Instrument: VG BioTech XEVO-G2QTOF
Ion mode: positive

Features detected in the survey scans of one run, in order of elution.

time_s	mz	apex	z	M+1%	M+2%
451	128.950	2.0e2	-	-	-
451	580.339	1.9e2	-	-	-
451	295.227	1.5e2	-	-	-
451	186.982	1.4e2	-	-	-
451	139.987	2.9e2	-	-	-
451	580.317	2.7e2	-	-	-
451	130.968	1.5e2	-	-	-
451	141.985	1.9e2	-	-	-
451	156.988	1.8e2	-	-	-
451	165.983	1.3e2	-	-	-
452	269.219	1.3e2	-	-	-
452	113.016	1.6e2	-	-	-
452	190.958	1.6e2	-	-	-
452	128.106	1.5e2	-	-	-
452	90.504	2.6e2	-	-	-
452	186.956	1.9e2	-	-	-
452	253.217	1.2e2	-	-	-
453	316.282	3.2e2	-	-	-
453	163.042	1.4e2	-	-	-
453	113.019	1.4e2	-	-	-
453	580.325	2.8e2	-	-	-
453	149.931	1.4e2	-	-	-
454	139.990	1.8e2	-	-	-
454	142.120	1.8e2	-	-	-
454	130.968	1.2e2	-	-	-
454	110.021	2.1e2	-	-	-
454	224.158	2.0e2	-	-	-
454	186.953	1.7e2	-	-	-
454	163.035	1.5e2	-	-	-
455	153.129	2.0e2	-	-	-
455	225.184	1.2e2	-	-	-
455	147.931	2.1e2	-	-	-
455	130.965	1.9e2	-	-	-
455	275.198	1.3e2	-	-	-
455	91.503	1.8e2	-	-	-
456	223.991	1.6e2	-	-	-
456	153.124	1.6e2	-	-	-
456	199.167	1.5e2	-	-	-
456	269.212	1.3e2	-	-	-
456	141.981	2.4e2	-	-	-
456	163.038	1.6e2	-	-	-
456	197.153	1.4e2	-	-	-
456	253.215	1.2e2	-	-	-
458	130.007	3.1e2	-	-	-
458	110.019	3.0e2	-	-	-
458	156.988	1.5e2	-	-	-
458	169.086	1.2e2	-	-	-
458	184.985	4.0e2	-	-	-
458	497.284	2.7e2	-	-	-
458	90.507	2.6e2	-	-	-
458	153.128	1.6e2	-	-	-
458	112.518	1.2e2	-	-	-
459	171.147	1.2e2	-	-	-
459	143.040	1.2e2	-	-	-
459	112.519	2.7e2	-	-	-
459	113.015	2.1e2	-	-	-
459	111.518	2.6e2	-	-	-
459	128.949	1.6e2	-	-	-
459	195.990	1.4e2	-	-	-
459	130.050	2.6e2	-	-	-
459	190.959	1.9e2	-	-	-
459	488.288	1.2e2	-	-	-
459	182.983	1.2e2	-	-	-
460	188.954	2.4e2	-	-	-
460	186.981	1.9e2	-	-	-
460	281.250	1.3e2	-	-	-
460	253.217	1.5e2	-	-	-
461	139.992	2.0e2	-	-	-
461	131.534	1.6e2	-	-	-
461	251.196	1.7e2	-	-	-
461	223.986	1.2e2	-	-	-
461	295.232	1.2e2	-	-	-
462	163.038	2.5e2	-	-	-
462	186.958	1.7e2	-	-	-
462	130.005	1.5e2	-	-	-
462	251.200	1.9e2	-	-	-
462	149.929	1.9e2	-	-	-
462	224.164	3.0e2	-	-	-
463	141.981	1.3e2	-	-	-
463	153.124	1.2e2	-	-	-
463	143.037	1.8e2	-	-	-
463	281.245	1.5e2	-	-	-
463	269.209	1.5e2	-	-	-
463	158.966	2.0e2	-	-	-
463	512.201	1.8e2	-	-	-
463	223.990	1.3e2	-	-	-
464	130.008	3.0e2	-	-	-
464	165.982	1.4e2	-	-	-
464	253.224	1.2e2	-	-	-
464	184.984	3.0e2	-	-	-
464	182.959	1.6e2	-	-	-
464	147.933	1.6e2	-	-	-
464	102.033	1.4e2	-	-	-
464	169.976	1.4e2	-	-	-
464	381.078	1.2e2	-	-	-
464	112.521	2.5e2	-	-	-
464	141.982	1.9e2	-	-	-
464	149.930	1.7e2	-	-	-
464	163.145	1.4e2	-	-	-
464	225.192	1.2e2	-	-	-
465	511.203	2.5e2	-	-	-
465	224.169	2.5e2	-	-	-
465	139.989	2.5e2	-	-	-
465	153.128	1.6e2	-	-	-
465	171.991	1.3e2	-	-	-
465	281.245	1.2e2	-	-	-
465	186.980	2.0e2	-	-	-
465	142.122	1.9e2	-	-	-
465	102.010	1.4e2	-	-	-
466	269.212	3.0e2	-	-	-
467	139.986	3.3e2	-	-	-
467	158.965	2.6e2	-	-	-
467	213.183	1.9e2	-	-	-
467	279.232	1.4e2	-	-	-
467	251.202	2.0e2	-	-	-
469	451.244	2.3e2	-	-	-
469	181.157	1.6e2	-	-	-
469	149.929	1.5e2	-	-	-
469	153.129	1.4e2	-	-	-
469	169.973	1.4e2	-	-	-
469	185.152	1.2e2	-	-	-
469	147.929	1.8e2	-	-	-
470	269.215	1.4e2	-	-	-
470	169.079	1.2e2	-	-	-
470	148.058	1.5e2	-	-	-
470	142.122	1.9e2	-	-	-
470	113.018	1.2e2	-	-	-
470	251.201	2.3e2	-	-	-
470	169.979	1.5e2	-	-	-
471	195.994	1.5e2	-	-	-
471	130.007	2.6e2	-	-	-
471	165.981	1.9e2	-	-	-
471	171.142	1.2e2	-	-	-
471	163.037	2.2e2	-	-	-
472	199.168	2.9e2	-	-	-
472	112.519	2.3e2	-	-	-
472	147.933	1.6e2	-	-	-
472	153.136	1.2e2	-	-	-
472	158.964	3.1e2	-	-	-
472	91.503	1.8e2	-	-	-
472	325.180	1.2e2	-	-	-
472	130.051	1.2e2	-	-	-
473	225.197	1.8e2	-	-	-
473	111.520	3.4e2	-	-	-
473	186.982	1.8e2	-	-	-
473	251.198	1.4e2	-	-	-
473	171.148	1.4e2	-	-	-
473	184.986	3.4e2	-	-	-
473	156.991	1.7e2	-	-	-
473	213.184	1.3e2	-	-	-
474	111.524	2.0e2	-	-	-
474	190.956	2.0e2	-	-	-
474	169.975	1.4e2	-	-	-
474	224.163	3.2e2	-	-	-
474	223.986	1.5e2	-	-	-
474	131.532	1.2e2	-	-	-
475	188.958	2.1e2	-	-	-
475	149.930	1.2e2	-	-	-
475	102.015	1.8e2	-	-	-
475	171.143	1.2e2	-	-	-
476	158.961	3.8e2	-	-	-
476	149.932	1.3e2	-	-	-
476	90.504	2.8e2	-	-	-
476	182.962	1.2e2	-	-	-
476	113.014	2.2e2	-	-	-
476	140.992	1.4e2	-	-	-
476	128.950	1.3e2	-	-	-
476	223.991	1.3e2	-	-	-
477	90.507	3.8e2	-	-	-
477	275.608	2.5e2	-	-	-
477	163.036	1.7e2	-	-	-
477	126.971	1.2e2	-	-	-
477	110.018	2.1e2	-	-	-
477	276.606	1.2e2	-	-	-
479	123.080	3.1e2	-	-	-
479	268.181	2.3e2	-	-	-
479	297.119	1.9e2	-	-	-
479	130.011	1.8e2	-	-	-
479	493.253	1.6e2	-	-	-
479	979.519	1.2e2	-	-	-
479	435.253	2.4e2	1	36	-
479	986.602	2.2e2	-	-	-
479	417.244	1.8e2	-	-	-
480	125.096	3.0e2	-	-	-
480	502.312	1.3e2	-	-	-
480	518.330	1.3e2	-	-	-
480	131.533	2.2e2	-	-	-
481	281.248	2.7e2	-	-	-
481	223.989	1.5e2	-	-	-
481	190.960	1.5e2	-	-	-
481	437.266	1.8e2	1	26	-
482	148.060	1.6e2	-	-	-
482	111.519	2.4e2	-	-	-
482	163.033	1.3e2	-	-	-
483	188.954	1.7e2	-	-	-
483	269.211	1.6e2	-	-	-
483	90.507	2.4e2	-	-	-
483	91.504	1.9e2	-	-	-
483	227.201	1.3e2	-	-	-
483	142.121	2.4e2	-	-	-
483	130.049	2.0e2	-	-	-
483	169.977	1.6e2	-	-	-
484	281.248	3.7e2	-	-	-
484	158.005	2.7e2	-	-	-
484	249.186	1.4e2	-	-	-
484	147.930	2.0e2	-	-	-
484	140.995	1.5e2	-	-	-
484	195.986	1.3e2	-	-	-
484	113.016	3.2e2	-	-	-
485	141.980	1.4e2	-	-	-
485	279.233	1.2e2	-	-	-
485	130.006	2.8e2	-	-	-
485	223.986	1.4e2	-	-	-
485	149.932	1.3e2	-	-	-
485	269.205	1.9e2	-	-	-
485	188.957	1.8e2	-	-	-
485	156.989	1.8e2	-	-	-
486	251.201	1.3e2	-	-	-
486	186.980	2.1e2	-	-	-
486	154.969	1.2e2	-	-	-
486	141.984	2.0e2	-	-	-
486	112.517	1.9e2	-	-	-
486	129.128	1.3e2	-	-	-
486	199.167	1.2e2	-	-	-
487	281.244	2.4e2	-	-	-
487	295.226	2.0e2	-	-	-
487	129.124	1.9e2	-	-	-
487	169.975	1.7e2	-	-	-
489	110.019	2.1e2	-	-	-
489	195.994	1.8e2	-	-	-
489	91.501	1.7e2	-	-	-
489	102.033	1.4e2	-	-	-
489	223.989	1.9e2	-	-	-
489	419.253	1.6e2	-	-	-
489	188.961	2.1e2	-	-	-
489	169.085	1.2e2	-	-	-
489	269.186	1.4e2	-	-	-
489	140.996	1.2e2	-	-	-
490	163.038	2.1e2	-	-	-
490	265.162	1.7e2	-	-	-
490	213.187	1.3e2	-	-	-
490	279.238	2.3e2	-	-	-
490	437.265	2.2e2	-	-	-
490	142.118	1.7e2	-	-	-
490	143.040	1.4e2	-	-	-
491	295.222	2.0e2	-	-	-
491	419.258	1.4e2	-	-	-
491	91.505	1.3e2	-	-	-
491	186.982	1.5e2	-	-	-
491	140.993	1.3e2	-	-	-
491	102.034	1.3e2	-	-	-
491	165.981	1.2e2	-	-	-
491	188.957	1.8e2	-	-	-
491	147.932	1.6e2	-	-	-
491	491.220	1.5e2	-	-	-
491	156.993	1.4e2	-	-	-
491	493.231	1.4e2	-	-	-
491	514.318	1.9e2	-	-	-
491	437.271	1.9e2	-	-	-
491	158.956	1.6e2	-	-	-
492	149.931	2.0e2	-	-	-
492	90.501	1.5e2	-	-	-
492	498.313	1.4e2	-	-	-
492	279.232	2.1e2	-	-	-
492	223.988	1.9e2	-	-	-
492	498.324	1.4e2	-	-	-
493	130.008	2.3e2	-	-	-
493	130.049	2.2e2	-	-	-
493	283.169	1.8e2	-	-	-
493	325.239	2.9e2	-	-	-
493	141.981	1.6e2	-	-	-
493	453.261	1.5e2	-	-	-
493	142.124	1.4e2	-	-	-
493	128.951	1.3e2	-	-	-
493	113.016	2.3e2	-	-	-
494	139.992	1.8e2	-	-	-
494	130.967	1.2e2	-	-	-
494	223.988	1.4e2	-	-	-
494	148.062	1.3e2	-	-	-
495	156.990	1.8e2	-	-	-
495	131.533	1.5e2	-	-	-
495	269.211	1.2e2	-	-	-
496	130.007	1.4e2	-	-	-
496	267.175	2.5e2	-	-	-
496	91.503	1.4e2	-	-	-
496	141.984	1.4e2	-	-	-
496	511.254	1.7e2	-	-	-
496	437.273	2.1e2	-	-	-
496	295.226	1.6e2	-	-	-
496	186.984	1.2e2	-	-	-
497	285.179	2.9e2	-	-	-
497	511.244	2.7e2	-	-	-
497	171.099	3.6e2	-	-	-
497	163.039	2.1e2	-	-	-
497	267.172	2.1e2	-	-	-
497	518.360	1.7e2	-	-	-
497	223.991	2.0e2	-	-	-
497	293.212	1.8e2	-	-	-
499	111.114	2.2e2	-	-	-
499	113.017	1.7e2	-	-	-
500	227.198	1.2e2	-	-	-
500	199.171	2.0e2	-	-	-
500	163.038	1.8e2	-	-	-
500	169.975	1.7e2	-	-	-
500	140.995	1.3e2	-	-	-
500	188.955	1.8e2	-	-	-
501	112.518	2.4e2	-	-	-
501	295.230	1.3e2	-	-	-
501	127.038	1.4e2	-	-	-
501	130.008	2.7e2	-	-	-
501	153.126	1.6e2	-	-	-
501	106.086	1.3e2	-	-	-
502	147.931	1.9e2	-	-	-
502	199.166	1.7e2	-	-	-
502	279.232	3.5e2	-	-	-
502	158.962	3.5e2	-	-	-
502	158.002	3.4e2	-	-	-
502	325.242	1.7e2	-	-	-
502	224.164	4.1e2	-	-	-
502	142.120	2.4e2	-	-	-
502	297.243	1.8e2	-	-	-
502	269.207	1.4e2	-	-	-
502	148.063	1.4e2	-	-	-
503	188.958	1.7e2	-	-	-
503	443.308	2.6e2	-	-	-
503	223.989	1.9e2	-	-	-
503	171.142	1.4e2	-	-	-
503	353.208	1.2e2	-	-	-
503	335.199	1.5e2	-	-	-
503	353.273	1.9e2	-	-	-
504	211.166	1.7e2	-	-	-
504	281.252	2.9e2	-	-	-
504	148.062	1.5e2	-	-	-
505	142.123	1.9e2	-	-	-
505	140.997	1.6e2	-	-	-
505	160.983	1.2e2	-	-	-
505	156.991	2.0e2	-	-	-
505	353.263	1.9e2	-	-	-
505	163.039	2.1e2	-	-	-
505	130.007	1.8e2	-	-	-
506	186.981	2.4e2	-	-	-
506	251.201	1.4e2	-	-	-
506	112.521	1.2e2	-	-	-
507	279.235	4.0e2	-	-	-
507	190.957	2.3e2	-	-	-
507	147.930	1.8e2	-	-	-
507	111.520	3.5e2	-	-	-
507	130.050	1.7e2	-	-	-
507	182.961	1.7e2	-	-	-
507	223.991	2.4e2	-	-	-
507	156.988	2.1e2	-	-	-
507	91.502	2.0e2	-	-	-
508	297.241	2.0e2	-	-	-
508	109.520	1.2e2	-	-	-
509	435.252	2.2e2	-	-	-
509	213.184	1.4e2	-	-	-
509	295.225	1.4e2	-	-	-
509	94.045	1.3e2	-	-	-
509	417.250	1.3e2	-	-	-
510	224.163	3.3e2	-	-	-
510	110.020	2.4e2	-	-	-
510	224.167	3.6e2	-	-	-
510	113.017	2.1e2	-	-	-
510	476.272	1.2e2	-	-	-
510	519.321	1.5e2	-	-	-
510	186.956	1.2e2	-	-	-
510	188.957	1.9e2	-	-	-
511	281.248	2.8e2	-	-	-
511	112.518	2.1e2	-	-	-
511	141.984	1.7e2	-	-	-
511	147.932	1.3e2	-	-	-
511	165.983	1.2e2	-	-	-
511	224.158	2.8e2	-	-	-
511	181.122	3.7e2	-	-	-
511	498.319	2.3e2	-	-	-
511	110.018	1.7e2	-	-	-
511	142.118	1.6e2	-	-	-
512	279.231	3.2e2	-	-	-
512	131.532	1.9e2	-	-	-
512	279.236	2.7e2	-	-	-
512	297.247	1.4e2	-	-	-
513	163.039	2.3e2	-	-	-
513	284.911	1.2e2	-	-	-
513	186.981	2.6e2	-	-	-
513	188.961	1.4e2	-	-	-
513	148.061	1.2e2	-	-	-
513	335.198	1.2e2	-	-	-
513	297.235	1.3e2	-	-	-
514	519.332	1.6e2	-	-	-
514	147.932	1.4e2	-	-	-
515	188.956	1.9e2	-	-	-
515	163.035	1.8e2	-	-	-
515	153.125	1.5e2	-	-	-
516	353.268	4.0e2	-	-	-
516	163.040	2.3e2	-	-	-
516	182.966	1.3e2	-	-	-
516	142.121	2.2e2	-	-	-
516	223.992	1.3e2	-	-	-
516	115.964	1.5e2	-	-	-
517	195.994	1.5e2	-	-	-
